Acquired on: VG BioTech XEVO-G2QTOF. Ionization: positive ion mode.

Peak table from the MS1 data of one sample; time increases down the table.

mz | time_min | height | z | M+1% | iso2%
136.957 | 0.10 | 1.3e2 | - | - | -
169.974 | 0.11 | 1.3e2 | - | - | -
187.962 | 0.11 | 1.3e2 | - | - | -
143.959 | 0.11 | 3.9e2 | - | - | -
153.125 | 0.11 | 1.3e2 | - | - | -
97.968 | 0.12 | 3.2e2 | - | - | -
130.006 | 0.12 | 1.4e2 | - | - | -
182.989 | 0.14 | 2.2e2 | - | - | -
145.958 | 0.14 | 1.4e2 | - | - | -
183.989 | 0.14 | 1.2e2 | - | - | -
142.960 | 0.14 | 1.9e2 | - | - | -
146.934 | 0.14 | 1.5e2 | - | - | -
142.967 | 0.14 | 1.2e2 | - | - | -
139.966 | 0.15 | 2.3e2 | - | - | -
258.887 | 0.15 | 1.4e2 | - | - | -
149.932 | 0.15 | 1.3e2 | - | - | -
156.966 | 0.16 | 2.7e2 | - | - | -
186.979 | 0.19 | 1.7e2 | - | - | -
130.010 | 0.20 | 1.3e2 | - | - | -
96.961 | 0.20 | 2.8e2 | - | - | -
184.989 | 0.20 | 1.9e2 | - | - | -
146.934 | 0.21 | 1.9e2 | - | - | -
182.963 | 0.21 | 1.9e2 | 1 | 22 | 30
153.127 | 0.21 | 1.7e2 | - | - | -
89.940 | 0.21 | 1.4e2 | - | - | -
158.004 | 0.22 | 3.1e2 | - | - | -
136.952 | 0.22 | 1.5e2 | - | - | -
128.972 | 0.22 | 1.3e2 | - | - | -
171.991 | 0.23 | 2.1e2 | - | - | -
258.883 | 0.24 | 1.4e2 | - | - | -
130.010 | 0.25 | 1.9e2 | - | - | -
157.974 | 0.26 | 1.2e2 | - | - | -
107.948 | 0.26 | 1.8e2 | - | - | -
159.962 | 0.27 | 2.4e2 | - | - | -
199.989 | 0.27 | 1.3e2 | - | - | -
143.962 | 0.27 | 3.1e2 | - | - | -
186.982 | 0.27 | 1.2e2 | - | - | -
102.011 | 0.28 | 1.2e2 | - | - | -
107.951 | 0.29 | 3.2e2 | - | - | -
156.962 | 0.29 | 1.4e2 | - | - | -
142.959 | 0.30 | 2.8e2 | - | - | -
146.938 | 0.30 | 1.6e2 | - | - | -
106.992 | 0.30 | 1.2e2 | - | - | -
161.970 | 0.32 | 1.5e2 | - | - | -
241.884 | 0.34 | 1.4e2 | - | - | -
158.003 | 0.36 | 2.6e2 | - | - | -
89.938 | 0.36 | 1.5e2 | - | - | -
102.012 | 0.36 | 1.4e2 | - | - | -
147.933 | 0.36 | 2.0e2 | - | - | -
149.931 | 0.36 | 1.8e2 | - | - | -
154.965 | 0.36 | 1.5e2 | - | - | -
154.989 | 0.37 | 1.7e2 | - | - | -
145.953 | 0.37 | 1.7e2 | - | - | -
171.993 | 0.37 | 1.7e2 | - | - | -
142.955 | 0.38 | 1.5e2 | - | - | -
156.967 | 0.39 | 2.6e2 | - | - | -
159.959 | 0.39 | 1.7e2 | - | - | -
164.944 | 0.39 | 1.4e2 | - | - | -
114.971 | 0.39 | 1.3e2 | - | - | -
184.990 | 0.40 | 1.7e2 | 1 | 15 | -
187.964 | 0.40 | 1.4e2 | - | - | -
158.005 | 0.41 | 2.0e2 | - | - | -
187.958 | 0.41 | 1.4e2 | - | - | -
112.956 | 0.41 | 1.4e2 | - | - | -
139.964 | 0.41 | 2.2e2 | - | - | -
136.951 | 0.43 | 2.2e2 | - | - | -
131.968 | 0.43 | 1.2e2 | - | - | -
97.968 | 0.45 | 2.8e2 | - | - | -
171.994 | 0.45 | 1.6e2 | - | - | -
145.956 | 0.45 | 1.6e2 | - | - | -
153.124 | 0.47 | 1.5e2 | - | - | -
89.941 | 0.49 | 1.2e2 | - | - | -
142.961 | 0.50 | 2.4e2 | - | - | -
145.953 | 0.50 | 1.9e2 | - | - | -
147.931 | 0.50 | 1.7e2 | - | - | -
139.962 | 0.51 | 2.9e2 | - | - | -
117.934 | 0.51 | 3.9e2 | - | - | -
143.956 | 0.52 | 3.6e2 | - | - | -
158.008 | 0.52 | 1.9e2 | - | - | -
161.967 | 0.52 | 1.8e2 | - | - | -
163.943 | 0.53 | 3.6e2 | - | - | -
154.989 | 0.54 | 1.3e2 | - | - | -
136.955 | 0.54 | 1.7e2 | - | - | -
184.984 | 0.55 | 2.4e2 | - | - | -
153.127 | 0.55 | 2.2e2 | - | - | -
156.963 | 0.55 | 1.7e2 | - | - | -
159.972 | 0.56 | 1.3e2 | - | - | -
169.976 | 0.56 | 1.3e2 | - | - | -
142.959 | 0.58 | 3.4e2 | - | - | -
178.946 | 0.58 | 1.2e2 | - | - | -
145.955 | 0.59 | 2.1e2 | - | - | -
147.933 | 0.59 | 1.4e2 | - | - | -
158.002 | 0.59 | 2.8e2 | - | - | -
156.967 | 0.59 | 2.7e2 | - | - | -
149.930 | 0.60 | 1.2e2 | - | - | -
89.939 | 0.60 | 1.5e2 | - | - | -
223.060 | 0.60 | 1.3e2 | - | - | -
186.978 | 0.61 | 1.2e2 | - | - | -
159.967 | 0.62 | 4.2e2 | - | - | -
163.945 | 0.62 | 2.1e2 | - | - | -
